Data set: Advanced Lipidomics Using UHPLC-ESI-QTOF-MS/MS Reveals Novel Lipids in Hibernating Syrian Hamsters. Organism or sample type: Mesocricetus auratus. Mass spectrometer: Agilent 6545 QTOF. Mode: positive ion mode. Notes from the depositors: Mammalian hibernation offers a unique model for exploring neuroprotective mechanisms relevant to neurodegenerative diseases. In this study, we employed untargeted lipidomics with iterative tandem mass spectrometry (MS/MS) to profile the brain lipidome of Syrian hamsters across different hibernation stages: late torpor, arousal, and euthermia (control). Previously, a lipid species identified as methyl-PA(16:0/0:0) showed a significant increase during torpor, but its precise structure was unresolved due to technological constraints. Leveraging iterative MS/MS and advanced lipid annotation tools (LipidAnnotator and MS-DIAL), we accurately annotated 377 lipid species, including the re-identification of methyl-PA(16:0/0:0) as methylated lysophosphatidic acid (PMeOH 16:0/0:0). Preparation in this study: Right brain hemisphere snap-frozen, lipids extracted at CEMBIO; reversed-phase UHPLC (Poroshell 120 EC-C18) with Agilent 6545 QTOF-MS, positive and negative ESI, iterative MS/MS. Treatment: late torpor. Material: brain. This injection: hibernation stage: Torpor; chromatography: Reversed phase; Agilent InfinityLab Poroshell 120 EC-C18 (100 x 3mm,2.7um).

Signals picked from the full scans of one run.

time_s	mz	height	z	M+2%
12	171.156	5.1e2	-	-
17	274.911	5.1e2	-	-
18	180.978	6.7e2	-	-
19	163.039	4.4e2	-	-
20	268.999	5.0e2	-	-
21	354.948	5.2e2	-	-
27	123.055	5.2e2	-	-
31	210.196	4.4e2	-	-
35	246.929	4.4e2	-	-
38	319.284	4.6e2	-	-
41	349.062	2.2e3	-	-
41	114.111	5.2e2	-	-
41	198.149	4.6e2	-	-
42	443.306	1.2e3	1	-
42	395.306	9.3e2	-	-
42	409.321	7.9e2	-	-
42	423.338	7.4e2	-	-
43	214.006	3.3e3	-	-
43	113.001	3.0e3	-	-
43	241.081	2.5e3	-	-
43	158.045	1.8e3	-	-
43	144.066	1.6e3	-	-
43	253.128	1.3e3	-	-
43	184.073	1.3e3	-	-
43	358.208	1.3e3	-	-
43	204.086	1.1e3	-	-
43	176.093	9.5e2	-	-
43	402.233	8.8e2	-	-
43	116.035	7.1e2	-	-
43	206.103	6.2e2	-	-
43	116.107	6.1e2	-	-
43	128.072	5.9e2	-	-
43	106.086	5.0e2	-	-
43	297.154	4.9e2	-	-
43	446.261	4.7e2	-	-
44	103.039	2.4e3	-	-
44	204.123	2.3e3	-	-
44	231.170	1.9e3	-	-
44	740.463	1.5e3	-	-
44	178.009	1.3e3	-	-
44	112.051	1.1e3	-	-
44	199.991	1.0e3	-	-
45	696.437	2.7e3	-	-
45	192.124	2.5e3	-	-
45	191.040	1.9e3	-	-
45	140.068	1.7e3	-	-
45	169.059	1.5e3	-	-
45	144.102	1.5e3	-	-
45	206.139	1.3e3	-	-
45	215.964	8.7e2	-	-
45	475.325	8.4e2	-	-
45	445.291	5.5e2	-	-
45	153.103	5.1e2	-	-
45	213.159	4.9e2	-	-
46	371.228	3.5e3	1	-
46	255.205	2.4e3	-	-
46	415.254	1.7e3	-	-
46	232.190	1.4e3	-	-
46	261.131	1.4e3	-	-
46	233.079	9.4e2	-	-
46	231.938	8.9e2	-	-
46	101.060	4.9e2	-	-
47	151.109	2.8e3	-	-
47	103.131	2.4e3	-	-
47	268.105	1.8e3	-	-
47	119.036	1.7e3	-	-
47	110.035	1.6e3	-	-
47	127.073	1.0e3	-	-
47	298.097	1.0e3	-	-
47	138.913	7.5e2	-	-
47	217.105	5.7e2	-	-
47	141.066	5.5e2	-	-
47	272.187	5.0e2	-	-
48	302.244	2.6e3	-	-
48	202.180	2.5e3	-	-
48	101.071	2.0e3	-	-
48	188.070	1.6e3	-	-
48	182.081	1.1e3	-	-
48	162.077	1.1e3	-	-
48	166.055	1.0e3	-	-
48	136.075	8.2e2	-	-
48	146.059	7.3e2	-	-
48	159.078	5.1e2	-	-
48	106.050	4.9e2	-	-
48	190.128	4.9e2	-	-
48	196.128	4.6e2	-	-
48	141.113	4.6e2	-	-
49	103.055	1.2e3	-	-
49	260.196	5.2e2	-	-
50	351.214	1.2e3	-	-
50	174.149	6.2e2	-	-
51	178.108	1.2e3	-	-
51	157.975	6.2e2	-	-
51	152.071	6.0e2	-	-
51	337.199	5.0e2	-	-
52	203.149	6.1e2	-	-
52	257.953	4.9e2	-	-
53	160.902	1.1e3	-	-
53	161.129	6.5e2	-	-
53	251.185	6.2e2	-	-
53	264.160	4.8e2	-	-
54	318.275	2.6e3	-	-
54	282.204	1.2e3	-	-
54	466.279	5.4e2	-	-
54	242.284	5.4e2	-	-
54	572.452	4.8e2	-	-
54	385.300	4.5e2	-	-
55	171.151	1.1e3	-	-
55	132.102	7.9e2	-	-
55	211.169	5.5e2	-	-
55	109.101	4.6e2	-	-
56	175.147	5.9e2	-	-
56	127.039	5.9e2	-	-
57	144.927	2.0e3	-	-
57	423.199	1.9e3	-	-
57	199.990	1.2e3	-	-
57	485.358	1.0e3	-	-
57	401.218	9.7e2	-	-
57	180.902	6.9e2	-	-
57	250.178	5.9e2	-	-
57	202.216	5.2e2	-	-
57	157.140	4.8e2	-	-
58	283.019	9.5e2	-	-
58	130.097	7.0e2	-	-
59	180.127	7.4e2	-	-
59	419.276	5.2e2	-	-
59	128.071	5.1e2	-	-
59	301.221	4.9e2	-	-
60	267.173	1.9e3	-	-
60	116.107	4.4e2	-	-
60	188.165	4.4e2	-	-
61	618.348	3.4e3	-	-
61	659.374	3.2e3	-	-
61	305.000	9.2e2	-	-
61	192.137	6.4e2	-	-
62	122.054	7.5e2	-	-
62	430.243	7.3e2	-	-
63	109.029	4.7e2	-	-
65	120.091	2.7e3	-	-
65	460.269	2.7e3	-	-
65	135.081	2.4e3	-	-
65	574.338	2.0e3	-	-
65	397.200	1.3e3	-	-
65	560.322	9.8e2	-	-
65	453.168	9.3e2	-	-
65	107.085	8.8e2	-	-
65	437.193	8.4e2	-	-
65	488.301	7.7e2	-	-
66	456.286	4.4e2	-	-
67	156.077	3.3e3	-	-
67	241.979	5.2e2	-	-
67	383.330	4.5e2	-	-
68	103.956	4.9e2	-	-
69	172.115	7.1e2	-	-
69	185.078	5.5e2	-	-
69	242.284	4.8e2	-	-
70	140.002	7.6e2	-	-
71	110.071	2.9e3	-	-
71	236.128	1.4e3	-	-
71	206.915	8.9e2	-	-
71	114.110	5.0e2	-	-
71	462.289	4.6e2	-	-
71	147.114	4.5e2	-	-
72	228.179	1.4e3	-	-
72	429.378	4.6e2	-	-
73	391.351	6.8e2	-	-
73	206.055	5.7e2	-	-
74	240.232	8.3e2	-	-
74	559.425	4.5e2	-	-
75	401.348	2.0e3	-	-
75	338.254	4.5e2	-	-
76	119.049	6.7e2	-	-
76	295.209	4.7e2	-	-
76	327.253	4.6e2	-	-
77	230.248	1.8e3	-	-
77	172.097	4.7e2	-	-
78	444.379	9.0e2	-	-
78	337.198	5.0e2	-	-
78	157.081	4.4e2	-	-
79	403.316	6.8e2	-	-
80	263.081	5.4e2	-	-
80	335.231	4.8e2	-	-
80	163.039	4.4e2	-	-
81	171.156	6.2e2	-	-
81	159.033	4.4e2	-	-
82	246.930	6.1e2	-	-
82	192.123	4.8e2	-	-
83	297.243	6.5e2	-	-
84	426.369	1.1e3	-	-
84	457.322	5.0e2	-	-
84	264.159	4.9e2	-	-
85	270.316	8.9e2	-	-
85	149.100	8.0e2	-	-
85	455.349	5.9e2	-	-
85	368.315	4.8e2	-	-
86	237.131	6.7e2	-	-
89	381.264	1.2e3	-	-
89	130.087	1.1e3	-	-
89	327.010	5.9e2	-	-
90	288.253	9.3e2	-	-
90	103.955	4.9e2	-	-
92	316.234	1.0e3	-	-
92	135.044	9.9e2	-	-
92	262.981	7.9e2	-	-
92	400.292	7.6e2	-	-
92	471.323	7.4e2	-	-
92	163.039	5.5e2	-	-
92	275.258	4.6e2	-	-
93	256.299	1.3e3	-	-
94	336.311	1.0e3	-	-
94	319.284	6.5e2	-	-
94	664.457	5.2e2	-	-
95	460.295	6.5e2	-	-
95	169.133	4.8e2	-	-
97	149.023	2.8e3	-	-
97	279.159	6.4e2	-	-
99	372.311	1.6e3	-	-
99	399.317	1.4e3	-	-
99	576.411	5.1e2	-	-
100	570.282	2.7e3	1	-
100	592.264	7.4e2	-	-
100	123.055	5.1e2	-	-
101	178.123	1.5e3	-	-
101	250.143	1.3e3	-	-
101	273.185	8.4e2	-	-
101	129.110	7.7e2	-	-
101	300.289	7.3e2	-	-
101	301.222	5.6e2	-	-
101	484.383	4.9e2	-	-
101	374.327	4.7e2	-	-
102	115.094	4.7e2	-	-
102	389.258	4.6e2	-	-
103	488.358	7.0e2	-	-
103	357.298	6.5e2	-	-
103	440.358	4.9e2	-	-
104	371.327	2.7e3	-	-
104	373.295	1.2e3	-	-
104	429.383	1.1e3	-	-
104	101.097	4.9e2	-	-
105	431.348	3.5e3	1	9
105	355.284	2.1e3	-	-
105	230.248	1.1e3	-	-
105	274.274	6.5e2	-	-
105	281.248	5.2e2	-	-
105	337.199	4.6e2	-	-
105	138.055	4.5e2	-	-
106	396.331	6.3e2	-	-
106	277.146	4.8e2	-	-
107	164.929	1.9e3	-	-
107	400.342	5.1e2	-	-
107	209.164	4.6e2	-	-
108	428.384	1.7e3	-	-
108	287.208	1.2e3	-	-
108	178.107	4.6e2	-	-
108	279.158	4.5e2	-	-
109	252.123	1.0e3	-	-
109	258.279	6.5e2	-	-
110	766.530	4.5e2	-	-
111	142.948	5.1e2	-	-
111	225.196	4.5e2	-	-
112	370.331	5.1e2	-	-
113	288.290	1.2e3	-	-
113	722.506	9.5e2	1	-
114	274.911	5.1e2	-	-
115	298.274	7.9e2	-	-
115	114.110	6.8e2	-	-
116	678.478	8.2e2	-	-
117	472.342	5.7e2	-	-
117	268.915	5.4e2	-	-
118	568.340	2.3e3	-	-
118	634.452	1.2e3	-	-
118	166.086	5.3e2	-	-
119	494.324	3.5e3	1	-
119	327.382	9.9e2	-	-
120	264.159	5.5e2	-	-
120	283.239	4.6e2	-	-
121	390.321	9.0e2	-	-
121	395.277	8.8e2	-	-
121	234.918	5.2e2	-	-
121	334.222	4.4e2	-	-
122	448.343	2.3e3	1	-
122	590.426	1.0e3	1	-
122	215.176	5.5e2	-	-
122	228.900	4.7e2	-	-
124	548.274	1.1e3	-	-
124	452.278	9.5e2	-	-
125	546.400	1.1e3	-	-
126	398.232	1.2e3	-	-
126	456.285	8.9e2	-	-
126	457.288	4.6e2	-	-
127	186.912	1.5e3	-	-
127	820.597	6.1e2	-	-
128	502.373	1.1e3	1	-
128	652.416	9.6e2	1	-
128	407.301	8.4e2	-	-
129	776.572	9.5e2	-	-
129	566.427	4.8e2	-	-
129	466.365	4.4e2	-	-
130	332.964	1.4e3	-	-
130	204.123	5.9e2	-	-
130	433.328	4.5e2	-	-
131	566.321	1.0e3	-	-
131	458.347	8.2e2	-	-
132	272.295	2.7e3	1	-
132	570.257	2.7e3	1	-
132	732.546	1.3e3	1	-
132	304.969	5.6e2	-	-
132	652.259	5.5e2	-	-
132	427.377	5.5e2	-	-
132	342.300	4.7e2	-	-
132	295.210	4.6e2	-	-
133	426.368	1.6e3	-	-
133	318.300	8.3e2	-	-
133	368.316	7.4e2	-	-
134	520.338	3.4e3	1	-
134	225.196	5.5e2	-	-
135	688.520	1.7e3	1	-
135	124.025	8.1e2	-	-
135	440.359	4.4e2	-	-
136	546.256	2.8e3	1	-
136	202.107	4.4e2	-	-
137	158.997	6.3e2	-	-
137	382.281	5.8e2	-	-
138	644.494	2.4e3	1	-
139	371.101	9.8e2	-	-
139	478.294	8.6e2	-	-
139	297.082	8.4e2	-	-
139	463.130	7.7e2	-	-
139	223.063	7.4e2	-	-
140	491.370	1.9e3	1	-
140	496.420	1.9e3	-	-
140	433.317	1.7e3	-	-
140	459.344	7.1e2	-	-
140	409.372	4.5e2	-	-
141	600.468	3.5e3	1	-
141	389.260	4.7e2	-	-
143	190.126	4.5e2	-	-
144	368.316	6.2e2	-	-
144	192.123	5.0e2	-	-
145	351.229	1.3e3	-	-
145	413.203	7.6e2	-	-
145	337.146	7.3e2	-	-
145	433.282	5.7e2	-	-
145	279.159	4.5e2	-	-
146	518.322	1.3e3	-	-
146	455.214	1.0e3	-	-
146	346.274	1.0e3	-	-
146	457.188	6.3e2	-	-
146	561.160	5.0e2	-	-
147	171.151	5.0e2	-	-
147	338.255	4.9e2	-	-
148	264.159	4.4e2	-	-
149	210.196	5.8e2	-	-
149	263.081	4.7e2	-	-
150	157.140	7.9e2	-	-
151	251.185	6.1e2	-	-
151	336.316	5.7e2	-	-
152	300.289	2.5e3	1	-
152	454.292	2.0e3	1	-
152	399.358	1.7e3	-	-
152	282.279	1.4e3	-	-
152	298.274	9.5e2	-	-
152	457.411	7.5e2	-	-
153	388.317	2.6e3	1	-
153	342.337	6.5e2	-	-
153	546.355	5.6e2	-	-
153	114.110	5.3e2	-	-
154	443.344	9.8e2	-	-
154	379.238	9.7e2	-	-
155	570.355	9.4e2	-	-
155	225.196	4.6e2	-	-
156	336.325	2.1e3	1	-
156	544.338	1.4e3	-	-
156	349.211	1.2e3	-	-
156	376.317	9.6e2	-	-
156	409.321	8.8e2	-	-
156	431.214	7.7e2	-	-
156	427.388	5.2e2	-	-
156	421.359	4.9e2	-	-
157	428.383	3.4e3	1	-
157	443.304	1.3e3	1	-
157	504.310	8.5e2	-	-
157	322.274	5.6e2	-	-
157	180.978	5.5e2	-	-
158	600.324	1.6e3	-	-
158	226.182	5.3e2	-	-
160	528.308	2.0e3	-	-
161	325.234	2.0e3	-	-
161	263.081	4.4e2	-	-
162	498.256	2.0e3	-	-
162	302.305	1.7e3	-	-
162	502.290	8.0e2	-	-
162	103.955	5.7e2	-	-
162	368.352	5.3e2	-	-
163	336.311	8.1e2	-	-
163	301.222	4.8e2	-	-
164	430.343	1.0e3	-	-
165	286.232	1.1e3	-	-
165	316.321	6.7e2	-	-
165	220.971	4.8e2	-	-
